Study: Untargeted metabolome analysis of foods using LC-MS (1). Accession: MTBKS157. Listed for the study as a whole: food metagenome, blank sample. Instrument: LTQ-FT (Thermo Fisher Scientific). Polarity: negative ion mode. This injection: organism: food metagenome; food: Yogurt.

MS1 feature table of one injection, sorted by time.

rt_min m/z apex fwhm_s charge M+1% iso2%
40.70 613.785 6.6e3 6 - - -
40.70 1118.556 6.1e3 13 1 62 -
40.74 1028.452 2.7e4 11 2 90 -
40.74 277.156 7.3e3 13 - - -
40.77 882.443 1.3e4 13 1 50 -
40.77 1077.526 1.3e4 11 1 53 -
40.77 986.413 1.1e4 16 1 46 -
40.77 1150.545 1.1e4 23 - - -
40.77 1126.039 1.0e4 26 2 168 -
40.81 968.441 3.9e4 11 - - -
40.81 193.508 2.2e4 7 - - -
40.81 939.520 2.0e4 13 1 46 12
40.81 1195.647 8.7e3 11 2 105 -
40.81 1218.650 7.5e3 14 2 158 -
40.81 690.523 6.9e3 16 - - -
40.85 989.499 3.4e4 14 1 40 8
40.85 1005.473 3.0e4 14 1 45 20
40.85 1030.513 2.1e4 14 1 38 -
40.85 991.474 1.8e4 16 1 43 -
40.85 645.349 1.7e4 12 1 26 -
40.85 1020.426 1.6e4 14 - - -
40.85 966.508 1.5e4 12 - - -
40.85 1065.494 1.4e4 14 1 48 -
40.85 552.448 8.5e3 14 - - -
40.85 1122.552 7.7e3 14 1 51 -
40.85 976.260 7.5e3 12 - - -
40.85 394.608 7.3e3 25 - - -
40.85 1210.540 6.4e3 16 1 65 -
40.85 845.085 6.3e3 28 - - -
40.85 958.914 6.1e3 12 - - -
40.85 502.226 5.9e3 12 - - -
40.89 967.428 1.9e4 30 - - -
40.89 519.214 1.4e4 49 - - -
40.89 613.830 1.3e4 14 - - -
40.89 193.708 1.2e4 12 - - -
40.89 1075.447 1.2e4 14 2 98 -
40.89 967.355 8.4e3 12 1 40 -
40.89 1275.278 7.6e3 12 3 164 -
40.89 965.508 7.4e3 12 - - -
40.89 1266.077 6.9e3 16 2 91 -
40.89 967.321 6.6e3 12 3 115 -
40.89 424.954 6.4e3 16 - - -
40.89 1038.554 6.1e3 14 1 64 -
40.89 424.960 5.9e3 35 - - -
40.93 1125.575 1.3e4 12 1 50 -
40.97 831.925 6.0e3 9 2 106 -
41.01 1467.793 1.8e4 9 - - -
41.01 613.809 1.2e4 19 - - -
41.01 819.902 8.9e3 11 2 100 -
41.01 789.177 8.3e3 14 - - -
41.01 552.426 7.8e3 14 - - -
41.01 1490.790 7.5e3 11 2 99 -
41.01 842.906 7.1e3 9 2 64 -
41.01 424.946 6.3e3 29 - - -
41.04 835.431 1.1e4 11 1 40 -
41.04 1127.650 9.9e3 28 - - -
41.04 1179.603 7.8e3 9 2 140 -
41.04 839.171 6.3e3 46 - - -
41.08 690.541 1.6e4 25 - - -
41.08 613.817 1.5e4 25 - - -
41.08 516.976 1.2e4 32 - - -
41.08 789.188 1.1e4 31 - - -
41.08 552.433 1.0e4 16 - - -
41.08 1173.546 9.5e3 11 1 53 -
41.08 518.466 8.2e3 32 - - -
41.08 394.599 7.9e3 11 - - -
41.08 613.695 7.6e3 33 - - -
41.08 460.364 6.7e3 11 - - -
41.08 1104.842 6.7e3 28 - - -
41.08 947.484 6.4e3 9 - - -
41.08 1359.747 6.4e3 11 2 161 -
41.08 834.344 6.2e3 14 2 56 -
41.08 502.215 5.9e3 11 - - -
41.12 1265.552 1.0e4 16 1 58 -
41.12 1247.607 9.2e3 39 - - -
41.12 1382.752 7.9e3 14 2 178 -
41.12 547.773 7.5e3 9 - - -
41.24 799.347 1.9e4 17 1 39 9
41.24 1041.544 1.7e4 12 2 84 -
41.24 1394.759 7.0e3 14 1 80 -
41.28 1440.763 1.9e4 10 1 81 29
41.28 940.979 1.6e4 12 2 87 -
41.32 739.378 5.9e3 39 1 49 -
41.36 750.364 3.3e4 14 2 93 -
41.36 1455.654 6.6e3 12 1 68 39
41.36 1464.250 6.5e3 12 2 112 -
41.40 1303.176 9.1e3 14 2 201 -
41.43 630.325 3.6e4 12 1 29 -
41.43 1280.174 2.3e4 12 2 130 -
41.48 1261.162 1.3e4 10 2 128 -
41.48 1222.999 1.2e4 13 2 134 -
41.48 1246.607 1.1e4 16 2 121 -
41.48 1234.136 1.1e4 10 2 143 -
41.48 1248.110 8.8e3 13 - - -
41.48 1078.559 7.4e3 24 1 29 -
41.52 986.927 4.1e4 13 2 95 -
41.52 847.384 2.2e4 11 2 75 -
41.52 1123.491 1.4e4 13 2 92 -
41.52 1206.092 7.8e3 24 1 40 -
41.52 1272.114 5.9e3 42 - - -
41.57 1079.994 2.1e4 14 2 117 -
41.57 1260.575 1.7e4 11 1 64 -
41.57 840.483 1.6e4 14 1 38 9
41.57 601.780 1.1e4 14 - - -
41.57 814.899 1.1e4 11 2 97 -
41.57 1282.175 7.1e3 21 - - -
41.57 613.804 6.7e3 19 - - -
41.62 897.947 2.1e4 14 2 115 -
41.62 920.951 1.1e4 14 2 109 -
41.62 457.245 9.0e3 27 1 31 -
41.62 1150.994 5.9e3 11 2 104 -
41.75 1211.522 1.6e4 13 2 166 -
41.75 1086.983 1.3e4 19 2 121 -
41.80 936.401 1.4e4 13 2 90 -
41.80 437.277 8.8e3 26 1 22 -
41.80 1446.874 8.1e3 13 1 85 42
41.80 910.425 7.9e3 13 1 52 27
41.80 937.446 6.2e3 10 1 52 -
41.84 1006.558 3.0e4 15 1 49 12
41.88 1183.011 6.6e3 13 2 116 -
41.93 1308.657 1.1e4 18 - - -
41.97 551.320 8.4e3 37 1 27 -
42.01 1132.487 2.5e4 14 2 125 -
42.01 429.272 9.1e3 14 - - -
42.01 896.918 7.3e3 14 2 95 -
42.01 963.549 6.5e3 31 1 52 -
42.04 1443.168 2.2e4 9 2 180 -
42.04 1488.761 9.6e3 13 2 108 -
42.04 789.177 8.7e3 19 - - -
42.04 1004.953 7.0e3 12 2 89 -
42.04 1463.235 6.9e3 13 - - -
42.04 1475.242 6.6e3 11 - - -
42.04 424.943 6.1e3 16 - - -
42.08 1141.577 2.6e4 13 1 69 20
42.08 980.503 2.5e4 16 2 113 -
42.08 953.477 2.3e4 11 2 84 -
42.08 1461.732 1.5e4 13 2 94 -
42.08 690.524 1.4e4 13 - - -
42.08 613.801 1.3e4 13 - - -
42.08 789.392 1.0e4 16 1 34 38
42.08 1381.011 7.9e3 23 - - -
42.08 966.986 7.8e3 13 2 93 -
42.08 753.440 7.7e3 16 1 34 -
42.08 909.471 6.3e3 16 - - -
42.12 690.510 1.0e4 16 - - -
42.12 1229.570 1.0e4 11 2 157 -
42.12 1124.127 9.8e3 27 - - -
42.12 816.411 9.1e3 16 1 36 -
42.12 1127.648 8.5e3 16 - - -
42.12 613.781 8.2e3 13 - - -
42.12 552.420 8.2e3 18 - - -
42.12 1122.374 7.5e3 18 - - -
42.12 1108.599 7.3e3 11 1 50 -
42.12 1125.885 5.9e3 18 - - -
42.15 753.393 1.5e4 18 - - -
42.15 807.335 1.1e4 20 1 39 -
42.15 789.161 7.5e3 22 - - -
42.19 690.538 1.2e4 7 - - -
42.19 613.816 1.2e4 18 - - -
42.19 1023.443 1.0e4 11 1 61 -
42.19 552.437 8.3e3 11 - - -
42.19 424.953 7.3e3 20 - - -
42.19 1068.458 7.3e3 13 2 117 -
42.23 1131.577 3.0e4 16 2 130 -
42.23 444.201 8.4e3 13 - - -
42.27 1108.574 3.0e4 14 2 139 -
42.27 1105.606 1.0e4 11 1 43 -
42.27 1164.103 6.0e3 9 2 124 -
42.30 794.410 3.7e4 14 1 38 10
42.30 1118.557 3.4e4 16 2 83 -
42.30 988.398 1.8e4 12 2 77 -
42.30 1251.656 1.4e4 12 1 67 25
42.30 613.808 1.0e4 16 - - -
42.30 1326.153 6.8e3 23 2 145 -
42.34 1240.635 2.2e4 12 1 67 22
42.34 1095.554 9.7e3 12 2 94 -
42.34 629.330 8.3e3 26 - - -
42.38 1162.075 1.6e4 24 2 116 -
42.38 1100.072 6.1e3 12 2 122 -
42.38 1018.015 6.1e3 12 2 117 -
42.42 713.829 9.9e3 12 2 83 -
42.42 1428.667 6.6e3 12 1 56 -
42.51 348.193 1.1e4 12 1 20 -
42.51 902.463 9.0e3 14 1 42 -
42.51 821.865 8.6e3 12 2 80 -
42.51 1066.069 7.7e3 14 2 116 -
42.55 801.463 1.6e4 18 1 40 10
42.55 343.116 9.5e3 15 - - -
42.58 1458.768 1.6e4 10 1 82 37
42.58 1204.052 1.5e4 12 2 107 -
42.58 613.825 6.8e3 30 - - -
42.61 848.429 6.7e3 15 1 54 43
42.64 644.362 6.5e3 12 1 38 -
42.64 789.224 6.4e3 18 - - -
42.68 687.419 3.3e4 15 1 34 10
42.68 1046.462 2.2e4 13 2 139 -
42.68 690.558 8.8e3 25 - - -
42.68 662.297 8.7e3 16 1 35 -
42.68 613.834 8.1e3 20 - - -
42.68 789.207 6.6e3 23 - - -
42.68 1457.339 6.1e3 8 2 106 -
42.71 1416.288 9.3e3 15 2 151 -
42.71 1418.679 6.3e3 13 2 151 -
42.80 644.341 1.7e4 13 1 29 -
42.80 1439.290 8.1e3 13 2 173 -
42.80 1017.950 7.0e3 13 2 107 -
42.85 654.317 9.6e3 13 2 69 -
42.85 1164.069 8.6e3 13 2 126 -
42.85 1342.146 6.1e3 26 2 143 -
42.93 1313.168 5.8e3 16 - - -
42.97 1312.703 1.8e4 16 1 65 20
42.97 613.823 8.5e3 14 - - -
42.97 954.487 8.0e3 14 2 99 -
42.97 1335.668 6.6e3 9 2 161 -
42.97 1359.172 5.9e3 9 2 97 -
43.01 755.362 3.1e4 14 1 43 10
43.01 579.300 3.0e4 16 1 34 -
43.01 486.293 2.7e4 14 1 20 -
43.01 552.281 2.3e4 16 1 22 25
43.01 670.330 1.1e4 14 - - -
43.01 613.814 1.1e4 11 - - -
43.01 967.927 8.6e3 11 - - -
43.01 1266.700 8.1e3 14 1 97 -
43.01 1137.491 7.5e3 16 1 48 -
43.01 1003.492 7.5e3 40 1 55 -
43.01 552.430 6.7e3 21 - - -
43.04 967.426 2.0e4 19 1 25 -
43.08 931.510 2.6e4 12 1 50 16
43.08 995.413 2.0e4 14 1 62 29
43.08 613.800 1.6e4 19 - - -
43.08 962.256 1.4e4 22 - - -
43.08 1115.623 1.2e4 14 1 69 -
43.08 959.692 1.2e4 22 - - -
43.08 188.304 1.1e4 12 - - -
43.08 963.476 1.1e4 14 1 52 -
43.08 677.023 1.0e4 22 - - -
43.08 675.753 9.8e3 22 - - -
43.08 552.420 9.7e3 19 - - -
43.08 673.227 9.2e3 22 - - -
43.08 563.835 7.8e3 22 - - -
43.08 1463.722 7.3e3 22 - - -
43.08 518.840 7.0e3 24 - - -
43.08 502.201 6.8e3 19 - - -
43.08 460.349 6.1e3 12 - - -
43.08 942.535 5.9e3 14 1 51 -
43.12 941.461 3.9e4 12 1 46 18
43.12 889.453 3.2e4 12 1 42 11
43.12 941.448 1.9e4 14 1 41 -
43.12 843.104 1.6e4 22 - - -
43.12 964.834 1.6e4 19 - - -
43.12 690.519 1.5e4 22 - - -
43.12 614.742 1.3e4 22 - - -
43.12 562.076 1.3e4 22 - - -
43.12 750.209 1.3e4 22 - - -
43.12 613.790 1.2e4 24 - - -
43.12 612.651 1.2e4 22 - - -
43.12 747.097 1.1e4 22 - - -
43.12 789.162 1.1e4 17 - - -
43.12 748.650 9.9e3 22 - - -
43.12 979.446 9.1e3 14 1 50 23
43.12 481.137 8.7e3 19 - - -
43.12 552.413 8.6e3 21 - - -
43.12 394.587 8.5e3 12 - - -
43.12 424.939 8.4e3 12 - - -
43.12 610.574 7.6e3 22 - - -
43.12 847.070 7.4e3 24 - - -
43.12 483.073 6.2e3 19 - - -
43.12 966.128 6.1e3 19 - - -
43.12 845.082 5.9e3 22 - - -
43.16 912.951 1.0e4 12 2 95 -
43.16 920.681 7.3e3 22 - - -
43.16 930.441 6.6e3 12 2 98 -
43.21 977.988 2.3e4 15 2 155 -
43.21 613.816 9.8e3 13 - - -
43.21 1463.217 6.9e3 19 1 45 -
43.34 853.893 1.1e4 13 2 97 -
43.34 932.456 9.2e3 69 - - -
43.39 924.504 2.2e4 13 1 51 16
43.43 981.526 8.4e3 17 - - -
43.46 552.423 7.3e3 11 - - -
43.49 192.067 1.3e4 16 - - -
43.49 1341.669 9.0e3 18 2 132 -
43.53 690.534 1.4e4 29 - - -
43.53 789.186 1.1e4 14 - - -
43.53 1134.556 1.0e4 14 1 110 -
43.53 552.431 1.0e4 16 - - -
43.53 1015.598 8.0e3 11 1 54 -
43.53 1381.045 7.6e3 18 - - -
43.53 424.950 7.5e3 18 - - -
43.53 394.597 7.1e3 18 - - -
43.53 1290.698 7.0e3 11 1 69 -
43.53 1319.653 6.7e3 11 1 112 81
43.57 1170.638 3.7e4 14 1 65 30
43.57 1197.656 2.8e4 14 1 63 26
43.57 226.939 1.5e4 16 - - -
43.57 690.545 1.5e4 19 - - -
43.57 613.818 1.3e4 16 - - -
43.57 704.346 1.3e4 13 1 33 -
43.57 227.140 9.2e3 14 - - -
43.57 552.437 8.8e3 23 - - -
43.57 424.954 8.3e3 32 - - -
43.57 1133.655 8.0e3 9 - - -
43.57 394.602 7.4e3 12 - - -
43.65 1298.632 1.6e4 23 2 146 -
43.65 749.353 1.0e4 15 1 34 -
43.65 990.010 8.7e3 10 2 97 -
43.69 924.486 3.4e4 17 1 44 16
43.73 889.517 1.7e4 20 1 34 -
43.73 1207.706 1.3e4 13 1 68 25
43.73 976.511 8.1e3 15 1 47 -
43.82 833.425 1.2e4 10 2 72 -
43.82 1311.688 1.0e4 15 2 170 -
43.86 689.362 1.3e4 13 1 39 -
43.90 925.979 2.6e4 16 2 105 -
43.90 1143.540 7.2e3 13 1 52 34
43.95 1370.215 3.9e4 24 1 15 -
43.95 1419.200 2.5e4 15 2 180 -
43.95 1370.716 1.9e4 19 1 16 -
43.95 881.944 1.0e4 15 2 122 -
44.04 645.346 7.5e3 12 - - -
44.08 1031.486 7.4e3 49 1 47 -
44.12 1444.247 1.4e4 8 2 174 -
44.12 1345.708 1.3e4 19 2 130 -
44.15 1459.767 3.4e4 8 2 172 -
44.18 734.348 2.3e4 13 1 30 -
44.18 707.330 1.7e4 13 1 31 25
44.18 1124.535 1.3e4 13 1 49 40
44.18 690.518 9.0e3 50 - - -
44.18 672.340 8.9e3 16 - - -
44.18 613.779 8.5e3 11 - - -
44.18 613.791 8.4e3 34 - - -
44.18 1151.554 7.0e3 13 1 58 -
44.22 671.335 1.0e4 18 - - -
44.22 1328.217 8.2e3 9 2 144 -
44.22 690.497 7.4e3 18 - - -
44.22 1042.022 6.8e3 14 - - -
44.22 1089.059 6.8e3 9 - - -
44.22 1380.981 6.3e3 21 - - -
44.26 992.498 3.2e4 12 1 33 -
44.26 1023.530 1.8e4 14 2 108 -
44.26 1058.071 1.4e4 12 2 102 -
44.26 613.809 1.3e4 18 - - -
44.26 1015.499 9.7e3 12 - - -
44.26 552.433 8.9e3 21 - - -
44.30 1207.634 2.1e4 12 2 125 -
44.30 1230.638 1.4e4 12 2 151 -
44.30 552.425 7.1e3 28 - - -
44.34 924.507 8.9e3 15 1 45 -
44.34 789.156 6.6e3 27 - - -
44.38 1239.131 1.5e4 18 2 148 -
44.38 803.453 1.3e4 15 1 30 -
44.38 690.505 7.5e3 31 - - -
44.42 1086.587 1.9e4 12 1 49 -
44.42 1447.660 1.3e4 10 2 221 -
44.42 1140.644 8.9e3 13 1 48 -
44.42 1113.605 8.8e3 13 1 75 15
44.42 1270.635 5.9e3 29 1 53 -
44.55 1478.707 1.9e4 16 1 82 33
44.60 985.523 1.0e4 14 1 43 -
44.65 819.370 3.9e4 14 1 40 8
44.65 1339.619 6.7e3 14 2 152 -
44.69 799.420 1.4e4 14 1 34 10
44.69 986.471 9.9e3 14 1 44 -
44.69 953.495 6.1e3 17 1 64 -
44.74 1406.686 7.5e3 20 2 218 -
44.79 1364.688 6.0e3 15 1 61 -
44.84 543.293 3.8e4 15 1 25 -
44.84 1073.562 3.7e4 15 2 116 -
44.84 1219.539 1.1e4 29 1 61 25
44.84 187.007 1.1e4 23 1 10 -
44.84 731.307 6.7e3 15 1 34 -
44.89 187.007 8.3e3 20 1 13 -
44.89 1235.647 7.2e3 14 1 56 30
44.94 1118.541 6.6e3 8 1 56 22
44.98 1104.472 1.0e4 23 1 61 23
45.03 1123.969 3.2e4 16 2 135 -
45.15 1424.724 1.4e4 18 1 71 41
45.15 1318.779 7.3e3 13 1 69 -
45.19 397.171 1.2e4 7 - - -
45.19 771.415 8.8e3 13 1 43 -
45.33 397.172 3.1e4 12 1 17 -
45.33 712.389 2.1e4 15 1 35 -
45.33 351.166 6.9e3 17 - - -
45.33 441.198 6.1e3 13 - - -
45.37 1254.663 3.2e4 10 1 57 19
45.37 1282.600 3.1e4 15 2 133 -
45.37 1375.690 1.1e4 22 2 187 -
45.37 1394.179 6.2e3 19 2 98 -
45.44 1195.604 2.8e4 19 1 65 36
45.44 613.815 2.2e4 17 - - -
45.44 239.146 2.2e4 9 - - -
45.44 1247.659 1.9e4 17 1 84 37
45.44 789.190 1.5e4 17 - - -
45.44 552.430 1.4e4 22 - - -
45.44 424.949 1.2e4 28 - - -
45.44 1125.888 1.0e4 19 - - -
45.44 460.362 9.9e3 14 - - -
45.44 502.212 8.2e3 22 - - -
45.44 1195.466 7.3e3 14 3 163 -
45.44 1195.501 7.2e3 14 3 111 -
